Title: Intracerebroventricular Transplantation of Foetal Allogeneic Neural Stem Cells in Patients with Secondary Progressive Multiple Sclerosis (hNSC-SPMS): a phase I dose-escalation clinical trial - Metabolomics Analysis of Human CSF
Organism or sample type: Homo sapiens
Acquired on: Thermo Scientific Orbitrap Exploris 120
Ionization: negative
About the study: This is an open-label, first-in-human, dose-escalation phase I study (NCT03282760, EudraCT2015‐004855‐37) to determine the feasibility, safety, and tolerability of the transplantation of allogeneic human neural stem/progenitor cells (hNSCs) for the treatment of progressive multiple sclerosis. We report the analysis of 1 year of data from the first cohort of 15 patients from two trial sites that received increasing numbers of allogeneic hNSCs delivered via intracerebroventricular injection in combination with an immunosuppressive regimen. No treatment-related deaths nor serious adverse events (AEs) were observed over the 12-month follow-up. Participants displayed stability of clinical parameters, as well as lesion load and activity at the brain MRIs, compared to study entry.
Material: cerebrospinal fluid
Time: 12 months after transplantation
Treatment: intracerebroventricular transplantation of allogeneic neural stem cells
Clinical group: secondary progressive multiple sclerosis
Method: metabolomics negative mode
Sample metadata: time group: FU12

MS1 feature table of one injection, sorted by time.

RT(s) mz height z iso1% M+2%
224 857.0926 2.7e5 1 70 -
224 763.1473 2.3e5 1 47 -
224 897.1531 1.8e5 - - -
224 753.1030 1.5e5 - - -
224 227.0414 8.0e4 - - -
224 893.1559 6.6e5 1 74 -
224 931.1307 2.1e5 1 84 -
224 655.0686 2.1e5 - - -
224 68.9958 1.8e5 - - -
224 594.3755 1.6e5 - - -
224 418.3439 1.5e5 - - -
224 581.0489 1.4e5 - - -
224 299.0499 7.2e4 - - -
224 930.1332 1.9e5 - - -
224 572.1122 1.8e5 - - -
224 453.2709 1.7e5 - - -
224 500.0904 1.4e5 - - -
224 846.2026 1.1e5 - - -
224 448.0635 9.3e4 - - -
225 821.1166 6.1e5 1 67 51
225 859.0910 2.9e5 - - -
225 281.2486 2.1e5 - - -
225 702.5971 1.5e5 - - -
225 375.0422 1.3e5 - - -
225 163.0401 1.3e5 - - -
225 404.3099 1.2e5 - - -
225 297.1532 1.0e5 - - -
225 535.1350 8.7e4 - - -
225 639.1280 7.3e4 - - -
225 895.1546 4.8e5 1 44 -
225 803.1066 4.2e5 1 72 52
225 285.0831 4.2e5 - - -
225 425.1854 3.5e5 - - -
225 581.1405 2.6e5 1 42 -
225 240.0771 2.2e5 - - -
225 160.9375 2.0e5 - - -
225 535.4029 1.9e5 - - -
225 731.0661 1.7e5 - - -
225 535.0985 1.6e5 - - -
225 720.1498 1.5e5 - - -
225 403.3248 1.3e5 - - -
225 687.5781 1.2e5 - - -
225 222.1212 8.4e4 - - -
225 357.0139 7.9e4 - - -
225 376.2975 1.3e6 1 15 -
225 507.1216 6.6e5 1 43 31
225 87.0088 5.5e5 - - -
225 329.2883 2.9e5 - - -
225 902.5221 2.9e5 1 37 21
225 648.1283 2.1e5 1 45 -
225 806.1057 1.8e5 - - -
225 306.1967 1.4e5 - - -
225 174.8871 1.4e5 - - -
225 207.1058 1.3e5 - - -
225 225.0324 1.3e5 - - -
225 677.5496 1.3e5 - - -
225 241.0744 1.2e5 - - -
225 818.1587 1.2e5 - - -
225 140.9861 1.1e5 - - -
225 465.3075 1.1e5 - - -
225 443.1414 8.7e4 - - -
225 119.9329 8.5e4 - - -
225 185.0820 8.3e4 - - -
225 781.1147 7.2e4 - - -
225 805.1592 6.4e4 - - -
225 473.3851 5.5e5 1 27 -
225 593.3731 4.4e5 - - -
225 253.2172 2.8e5 - - -
225 103.0037 2.5e5 - - -
225 165.0194 2.5e5 - - -
225 377.2903 2.4e5 - - -
225 241.2173 2.1e5 - - -
225 607.2027 1.9e5 - - -
225 516.3910 1.8e5 - - -
225 803.1609 1.6e5 - - -
225 112.9550 1.5e5 - - -
225 617.2312 1.4e5 - - -
225 372.2939 1.2e5 - - -
225 170.0071 1.2e5 - - -
225 269.2486 1.2e5 - - -
225 300.0982 1.1e5 - - -
225 547.4218 9.3e4 - - -
225 819.1365 7.8e4 - - -
225 257.8464 7.7e4 - - -
225 805.5792 7.2e4 - - -
225 175.0612 7.0e4 - - -
226 128.0353 1.1e6 - - -
226 685.1156 2.8e5 1 66 37
226 129.0557 2.4e5 - - -
226 617.4823 2.2e5 - - -
226 232.9246 1.8e5 - - -
226 198.9316 1.4e5 - - -
226 216.0627 1.3e5 - - -
226 609.1998 9.8e4 - - -
226 352.2067 9.0e4 - - -
226 163.0614 8.3e4 - - -
226 72.9931 8.0e4 - - -
226 156.0013 8.0e4 - - -
226 282.2521 7.9e4 - - -
226 729.1419 7.6e4 - - -
226 187.0612 6.9e4 - - -
226 176.8843 6.4e4 - - -
226 583.1378 6.1e4 - - -
226 593.1225 6.6e5 1 49 -
226 390.2946 5.8e5 - - -
226 792.5760 5.3e5 1 47 -
226 417.3406 5.2e5 - - -
226 669.1748 4.6e5 1 42 34
226 94.9806 3.2e5 - - -
226 523.1334 3.2e5 - - -
226 172.9579 2.8e5 - - -
226 820.6076 2.5e5 1 57 -
226 179.0350 2.3e5 - - -
226 449.2945 2.1e5 1 38 -
226 117.0193 2.1e5 - - -
226 371.0658 2.0e5 - - -
226 136.8632 1.9e5 - - -
226 147.9465 1.9e5 - - -
226 116.9724 1.7e5 - - -
226 112.9881 1.6e5 - - -
226 121.0296 1.6e5 - - -
226 778.5604 1.5e5 - - -
226 159.0663 1.5e5 - - -
226 341.1090 1.4e5 - - -
226 75.0088 1.4e5 - - -
226 116.0354 1.3e5 - - -
226 117.0557 1.2e5 - - -
226 118.9695 1.0e5 - - -
226 721.0931 9.8e4 1 68 97
226 403.2886 9.5e4 - - -
226 185.0431 9.1e4 - - -
226 215.0925 8.9e4 - - -
226 179.0561 8.9e4 - - -
226 259.1188 8.1e4 - - -
226 136.9912 7.6e4 - - -
226 279.2329 7.6e4 - - -
226 730.1785 6.0e4 - - -
226 519.3907 1.1e6 1 29 -
226 445.0847 6.5e5 1 34 -
226 818.5918 5.0e5 1 48 -
226 522.1374 4.3e5 - - -
226 403.3065 3.6e5 - - -
226 820.5631 2.4e5 1 61 -
226 871.6908 2.2e5 1 46 -
226 869.6758 1.9e5 1 58 -
226 92.9280 1.8e5 - - -
226 804.5762 1.4e5 - - -
226 519.1036 1.3e5 - - -
226 132.9002 1.3e5 - - -
226 161.9136 1.2e5 - - -
226 953.1226 1.2e5 1 59 -
226 804.6122 1.0e5 - - -
226 806.5914 9.9e4 - - -
226 843.6596 9.5e4 - - -
226 311.0993 9.5e4 - - -
226 855.6599 9.4e4 - - -
226 768.5316 8.3e4 - - -
226 870.6227 8.2e4 - - -
226 857.6747 8.0e4 - - -
226 351.2028 6.9e5 - - -
226 655.1593 4.6e5 1 54 35
226 160.9355 4.0e5 - - -
226 830.5918 4.0e5 1 70 -
226 221.8005 1.9e5 - - -
226 223.7983 1.7e5 - - -
226 670.1209 1.5e5 - - -
226 171.8319 1.3e5 - - -
226 94.9251 8.9e4 - - -
226 201.9062 7.6e4 - - -
226 684.1726 7.5e4 - - -
227 167.8367 2.5e5 - - -
227 187.0976 2.2e5 - - -
227 173.0819 2.1e5 - - -
227 169.8338 2.1e5 - - -
227 214.8329 1.2e5 - - -
227 225.7959 1.2e5 - - -
227 212.8347 1.1e5 - - -
227 743.1940 9.0e4 - - -
227 145.0506 1.8e5 - - -
227 595.1199 1.5e5 - - -
227 391.2971 8.4e4 - - -
227 361.2595 6.9e4 - - -
227 100.9336 1.6e5 - - -
227 536.3810 1.1e5 - - -
227 223.0823 8.9e4 - - -
227 403.2702 6.4e4 - - -
228 201.0255 9.1e5 1 6 13
228 234.9758 6.4e5 - - -
228 217.0030 5.1e5 - - -
228 235.9736 4.2e5 - - -
228 146.9660 2.6e5 - - -
228 236.9712 2.3e5 - - -
228 187.0099 2.2e5 - - -
228 174.0020 1.7e5 - - -
228 202.0263 1.4e5 - - -
228 119.9470 1.3e5 - - -
228 202.9874 1.1e5 - - -
228 171.0275 1.0e5 - - -
228 283.0285 9.4e4 - - -
228 209.0043 7.7e4 - - -
